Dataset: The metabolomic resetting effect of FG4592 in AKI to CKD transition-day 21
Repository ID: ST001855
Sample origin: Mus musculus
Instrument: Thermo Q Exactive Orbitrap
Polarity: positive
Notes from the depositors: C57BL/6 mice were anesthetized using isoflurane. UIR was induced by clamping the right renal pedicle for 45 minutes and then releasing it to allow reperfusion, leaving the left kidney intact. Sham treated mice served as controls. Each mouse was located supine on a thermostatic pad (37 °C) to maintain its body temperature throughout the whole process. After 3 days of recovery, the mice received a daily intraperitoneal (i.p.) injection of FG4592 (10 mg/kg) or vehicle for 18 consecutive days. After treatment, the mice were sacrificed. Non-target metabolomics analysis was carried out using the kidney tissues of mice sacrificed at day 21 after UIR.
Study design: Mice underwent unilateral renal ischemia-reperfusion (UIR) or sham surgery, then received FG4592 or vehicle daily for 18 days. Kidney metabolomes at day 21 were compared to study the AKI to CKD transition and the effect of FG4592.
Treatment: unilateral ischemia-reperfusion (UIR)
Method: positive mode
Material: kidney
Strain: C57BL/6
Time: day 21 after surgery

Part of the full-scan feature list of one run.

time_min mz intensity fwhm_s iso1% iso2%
3.62 237.2 5.0e5 16 - -
3.62 120.1 4.9e5 4 - -
3.62 99.1 4.1e5 6 - -
3.62 206.1 3.3e5 12 - -
3.62 152.1 3.2e5 6 - -
3.62 115.1 3.0e5 31 - -
3.62 179.1 2.5e5 19 - -
3.62 203.1 2.2e5 19 - -
3.62 148.1 2.1e5 29 - -
3.62 436.3 2.1e5 108 - -
3.64 127.0 2.4e6 16 - -
3.64 102.1 1.6e6 9 - -
3.64 116.1 1.4e6 6 16 -
3.64 156.0 6.3e5 10 - -
3.64 137.1 5.6e5 9 - -
3.64 307.1 3.9e5 6 - -
3.64 172.2 2.7e5 48 - -
3.64 139.0 2.6e5 35 - -
3.64 221.2 2.5e5 41 - -
3.66 123.1 2.4e6 9 12 11
3.66 344.1 1.9e6 17 19 -
3.66 144.1 9.7e5 9 - -
3.66 121.1 6.4e5 14 - -
3.66 176.0 5.6e5 7 21 -
3.66 229.2 4.4e5 7 - -
3.66 150.1 3.5e5 7 - -
3.66 154.1 2.6e5 41 - -
3.66 211.1 2.5e5 29 - -
3.66 174.1 2.4e5 38 - -
3.66 112.1 2.3e5 69 - -
3.69 147.0 3.2e6 9 - -
3.69 119.0 2.1e6 9 - -
3.69 166.1 1.4e6 9 - -
3.69 137.1 1.4e6 7 - -
3.69 153.1 8.7e5 17 - -
3.69 295.2 5.5e5 10 - -
3.69 221.1 5.4e5 42 - -
3.69 460.2 4.9e5 9 26 -
3.69 241.2 4.7e5 22 - -
3.69 326.1 4.1e5 14 - -
3.69 99.0 3.5e5 18 - -
3.69 249.1 3.4e5 13 - -
3.69 142.1 3.3e5 48 - -
3.69 204.1 2.4e5 26 - -
3.71 150.0 1.9e6 4 - -
3.71 159.0 1.4e6 10 - -
3.71 160.0 8.0e5 23 - -
3.71 218.1 3.3e5 7 - -
3.71 169.1 3.1e5 14 - -
3.71 204.1 2.1e5 7 - -
3.74 121.1 4.6e5 19 - -
3.74 140.1 2.8e5 7 - -
3.76 322.1 4.4e5 12 - -
3.76 140.1 3.0e5 16 - -
3.78 128.1 1.2e6 9 - -
3.78 151.1 5.8e5 9 - -
3.78 107.1 5.1e5 32 - -
3.78 237.2 5.1e5 10 19 -
3.78 158.1 4.9e5 34 - -
3.78 156.0 4.6e5 14 19 -
3.78 153.1 3.8e5 17 - -
3.78 99.1 3.7e5 10 - -
3.78 135.1 3.0e5 23 - -
3.78 155.1 2.8e5 39 - -
3.78 179.1 2.5e5 12 - -
3.78 399.1 2.4e5 12 - -
3.78 126.0 2.0e5 7 - -
3.81 205.1 2.7e6 12 - -
3.81 171.1 2.1e6 22 - -
3.81 144.1 1.2e6 13 - -
3.81 144.1 9.4e5 18 - -
3.81 130.1 8.4e5 22 7 -
3.81 126.1 7.8e5 6 - -
3.81 134.0 7.5e5 10 - -
3.81 138.1 5.0e5 25 - -
3.81 154.1 4.0e5 9 - -
3.81 229.2 3.6e5 9 - -
3.81 163.0 2.9e5 72 - -
3.81 98.1 2.8e5 44 - -
3.81 141.1 2.2e5 40 - -
3.83 140.1 4.4e5 9 - -
3.83 478.1 4.0e5 22 - -
3.83 193.1 3.4e5 6 - -
3.83 187.1 3.3e5 7 - -
3.83 88.0 3.3e5 6 - -
3.83 140.0 3.2e5 13 - -
3.83 156.1 2.5e5 12 - -
3.86 126.1 9.4e5 37 - -
3.86 218.1 7.3e5 9 20 -
3.86 166.1 4.8e5 52 - -
3.86 147.1 2.1e5 28 - -
3.86 84.1 2.0e5 16 - -
3.88 114.1 7.3e5 79 - -
3.91 123.1 2.1e6 6 - -
3.91 182.1 1.2e6 12 - -
3.91 153.0 1.0e6 19 - -
3.91 153.1 5.7e5 13 - -
3.91 158.1 4.6e5 40 - -
3.91 169.1 2.7e5 21 - -
3.91 261.1 2.6e5 7 - -
